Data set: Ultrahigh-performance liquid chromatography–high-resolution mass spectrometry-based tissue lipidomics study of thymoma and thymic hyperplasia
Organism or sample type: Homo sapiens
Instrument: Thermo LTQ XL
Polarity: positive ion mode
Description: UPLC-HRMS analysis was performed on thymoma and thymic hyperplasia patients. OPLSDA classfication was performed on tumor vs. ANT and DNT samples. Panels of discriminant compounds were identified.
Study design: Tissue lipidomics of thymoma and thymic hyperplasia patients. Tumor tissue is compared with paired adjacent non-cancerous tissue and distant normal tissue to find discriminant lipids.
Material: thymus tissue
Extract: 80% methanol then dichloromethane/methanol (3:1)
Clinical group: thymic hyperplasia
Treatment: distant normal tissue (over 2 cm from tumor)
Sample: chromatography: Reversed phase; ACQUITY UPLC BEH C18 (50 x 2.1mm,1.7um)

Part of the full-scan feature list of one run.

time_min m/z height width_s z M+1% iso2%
1.70 486.336 9.1e3 12 1 30 -
1.70 619.638 7.7e3 10 - - -
1.73 198.245 9.9e3 9 - - -
1.75 288.269 4.8e4 9 1 11 -
1.75 456.368 4.7e4 9 1 21 -
1.76 456.441 4.3e4 9 1 23 -
1.76 484.399 1.7e4 11 1 28 -
1.76 549.416 1.4e4 9 2 69 -
1.76 565.403 9.2e3 12 - - -
1.78 336.326 6.9e4 11 1 15 -
1.78 645.628 2.2e4 11 1 46 -
1.78 527.402 1.2e4 10 2 56 -
1.78 1036.771 8.1e3 12 1 55 -
1.85 336.312 1.8e4 9 1 12 -
1.85 505.388 9.4e3 14 2 66 -
1.85 948.718 9.0e3 11 1 44 -
1.87 326.342 4.5e4 12 1 14 -
1.87 479.373 3.0e4 10 1 22 -
1.87 355.368 1.3e4 31 - - -
1.87 429.373 9.3e3 10 1 29 -
1.87 992.743 9.2e3 11 1 40 -
1.88 512.394 2.4e4 8 1 35 -
1.88 540.424 1.3e4 12 1 31 -
1.92 142.026 2.5e4 133 - - -
1.92 524.430 1.2e4 12 1 30 -
1.92 238.095 7.5e3 61 - - -
1.94 904.691 7.8e3 12 1 56 -
1.96 368.425 2.2e4 13 1 21 -
1.96 137.046 8.7e3 93 - - -
1.97 407.386 4.0e4 9 1 10 -
1.99 434.305 4.1e4 10 1 20 -
1.99 151.035 1.6e4 21 - - -
2.03 490.344 3.1e4 11 1 19 -
2.03 439.425 8.2e3 10 - - -
2.03 473.317 7.9e3 12 - - -
2.05 518.376 7.6e4 10 1 20 3
2.05 538.391 7.9e3 12 1 44 -
2.05 162.113 7.8e3 44 - - -
2.06 431.178 1.5e4 9 1 19 -
2.06 538.144 1.3e4 12 1 22 24
2.06 934.639 9.1e3 13 1 53 -
2.08 130.159 3.2e4 196 - - -
2.12 534.450 8.7e3 11 1 34 -
2.14 583.384 1.3e4 12 1 35 -
2.15 436.414 1.2e4 14 1 19 -
2.17 157.134 1.2e4 44 - - -
2.21 542.431 4.3e4 10 1 23 -
2.23 495.488 1.7e4 11 1 25 -
2.23 340.357 7.7e3 14 - - -
2.26 121.122 7.5e4 5 - - -
2.26 435.346 1.2e4 12 - - -
2.32 187.126 1.7e4 55 - - -
2.34 371.400 8.1e3 12 - - -
2.39 171.149 6.8e4 86 - - -
2.39 171.992 8.6e3 58 - - -
2.41 184.074 7.6e4 153 - - -
2.41 125.986 4.8e4 133 - - -
2.41 410.318 3.2e4 11 1 19 -
2.41 182.165 1.1e4 38 - - -
2.45 121.122 8.3e4 11 - - -
2.45 516.425 2.9e4 12 1 20 -
2.45 457.435 1.3e4 28 - - -
2.45 144.102 7.8e3 36 - - -
2.52 103.123 3.5e4 258 - - -
2.54 488.394 2.1e4 17 - - -
2.54 352.358 1.8e4 13 1 20 -
2.54 151.035 1.7e4 113 - - -
2.54 273.254 8.1e3 46 - - -
2.54 134.987 7.6e3 47 - - -
2.59 647.644 1.1e4 14 1 61 -
2.61 122.096 2.1e4 173 - - -
2.61 366.323 8.5e3 13 1 23 -
2.63 340.321 1.7e4 14 - - -
2.63 422.294 1.1e4 13 1 23 -
2.64 360.323 1.1e4 13 - - -
2.66 312.327 5.3e4 12 1 18 -
2.73 407.351 1.2e4 11 1 23 -
2.75 484.472 3.3e4 17 1 22 -
2.82 383.400 2.9e4 26 - - -
2.82 560.502 8.8e3 12 - - -
2.86 238.144 2.0e4 192 - - -
2.86 642.436 1.9e4 13 - - -
2.93 384.338 7.7e3 22 - - -
2.97 670.467 2.0e4 15 1 44 -
2.98 109.076 8.8e3 42 - - -
2.98 384.356 8.5e3 9 - - -
3.00 354.373 2.9e4 18 1 17 -
3.00 429.396 7.9e3 21 - - -
3.06 340.358 7.7e4 14 1 15 -
3.07 433.367 2.1e4 13 - - -
3.07 493.349 8.9e3 10 1 31 -
3.09 415.357 4.7e4 13 1 18 -
3.09 536.503 1.1e4 15 1 34 -
3.11 434.375 2.2e4 16 - - -
3.11 384.336 1.1e4 24 - - -
3.18 115.123 4.0e4 125 - - -
3.18 429.393 7.5e3 12 1 33 -
3.22 462.394 7.7e3 12 - - -
3.25 570.442 1.3e4 19 1 42 -
3.29 139.123 1.5e4 81 - - -
3.29 508.435 1.2e4 15 1 32 -
3.34 467.456 8.3e3 15 - - -
3.38 612.162 9.1e3 18 1 50 30
3.45 673.527 7.4e3 20 - - -
3.51 171.149 6.9e4 45 - - -
3.53 198.244 8.2e3 21 - - -
3.54 125.107 2.9e4 199 - - -
3.65 670.468 4.1e4 16 1 34 -
3.67 698.500 6.3e4 12 1 28 -
3.71 368.389 9.2e3 27 - - -
3.80 442.354 2.8e4 13 1 23 -
3.82 429.419 9.7e3 38 1 32 -
3.82 512.466 7.6e3 19 1 32 -
3.83 448.391 6.8e4 7 1 13 -
3.83 450.430 1.1e4 14 1 29 -
3.87 123.055 4.6e4 84 1 3 -
3.89 492.441 3.1e4 15 - - -
3.90 384.357 1.2e4 32 - - -
3.90 469.365 9.9e3 15 1 21 -
3.90 452.384 7.5e3 80 - - -
3.94 451.377 1.2e4 12 - - -
3.96 453.333 2.0e4 13 1 22 -
3.98 171.149 7.1e4 21 - - -
3.98 447.383 1.6e4 15 - - -
3.98 556.529 1.5e4 15 1 32 -
3.99 504.440 1.3e4 14 1 29 -
4.01 115.123 3.1e4 19 - - -
4.01 198.246 7.6e3 12 - - -
4.03 445.368 5.1e4 17 1 18 -
4.06 384.334 8.1e3 4 - - -
4.08 383.331 1.1e4 12 - - -
4.08 198.249 8.0e3 12 - - -
4.12 427.357 7.6e3 23 1 31 -
4.17 138.055 4.5e4 226 - - -
4.17 368.353 3.7e4 12 1 15 -
4.17 382.405 2.0e4 14 - - -
4.17 414.349 9.1e3 13 - - -
4.17 438.502 7.7e3 13 1 35 -
4.24 437.345 9.1e3 108 - - -
4.27 198.246 8.1e3 7 - - -
4.33 538.519 2.6e4 14 1 32 -
4.33 384.336 1.3e4 9 - - -
4.34 457.436 3.3e4 99 - - -
4.36 171.149 7.3e4 25 - - -
4.38 436.342 4.4e4 137 - - -
4.38 358.368 2.5e4 166 - - -
4.38 384.335 1.2e4 30 - - -
4.40 698.498 1.7e4 14 1 35 -
4.40 198.240 7.8e3 8 - - -
4.41 804.553 2.2e4 19 1 51 18
4.41 670.467 1.5e4 13 - - -
4.43 115.123 3.5e4 59 - - -
4.47 386.349 2.7e4 8 1 8 -
4.47 722.680 1.0e4 15 1 51 -
4.47 384.362 9.1e3 22 - - -
4.47 717.553 8.4e3 12 1 45 -
4.47 671.470 7.6e3 11 1 31 -
4.50 537.355 1.2e4 11 1 34 -
4.52 521.381 1.7e4 13 1 34 -
4.55 384.356 1.8e4 28 1 32 -
4.55 402.349 1.5e4 9 1 25 -
4.57 429.396 1.3e4 27 - - -
4.59 854.568 1.4e4 9 1 46 -
4.59 429.418 1.3e4 34 - - -
4.61 429.389 1.1e4 20 - - -
4.64 171.149 6.9e4 94 - - -
4.64 198.245 9.5e3 17 - - -
4.64 427.357 9.2e3 10 - - -
4.66 428.365 2.4e4 9 - - -
4.67 447.383 2.7e4 12 - - -
4.71 113.107 5.2e4 205 - - -
4.71 464.445 8.6e3 14 - - -
4.73 429.394 1.2e4 81 - - -
4.73 675.572 7.6e3 13 1 42 -
4.74 114.091 1.4e4 62 - - -
4.74 523.519 8.5e3 12 1 33 -
4.78 478.461 1.2e4 11 1 37 -
4.79 396.420 4.5e4 13 1 17 -
4.79 701.526 1.1e4 5 - - -
4.79 678.506 1.0e4 13 1 52 -
4.79 198.242 9.3e3 16 - - -
4.88 157.134 1.6e4 43 - - -
4.88 723.540 8.2e3 14 1 45 -
4.88 846.600 7.6e3 15 - - -
4.91 184.170 1.8e4 202 - - -
4.91 701.534 1.2e4 16 - - -
4.91 429.422 7.8e3 16 - - -
4.95 429.396 1.2e4 13 - - -
4.95 368.425 8.0e3 62 - - -
4.97 198.241 8.6e3 6 - - -
5.00 726.530 2.4e4 5 1 36 -
5.00 427.389 1.1e4 106 1 27 -
5.02 698.499 3.0e4 12 1 41 -
5.03 369.352 4.7e4 3 - - -
5.03 431.411 2.5e4 72 - - -
5.03 788.542 1.1e4 21 - - -
5.03 1170.746 9.0e3 6 1 75 -
5.05 429.396 9.9e3 7 - - -
5.05 116.107 9.5e3 49 - - -
5.05 489.429 8.3e3 7 - - -
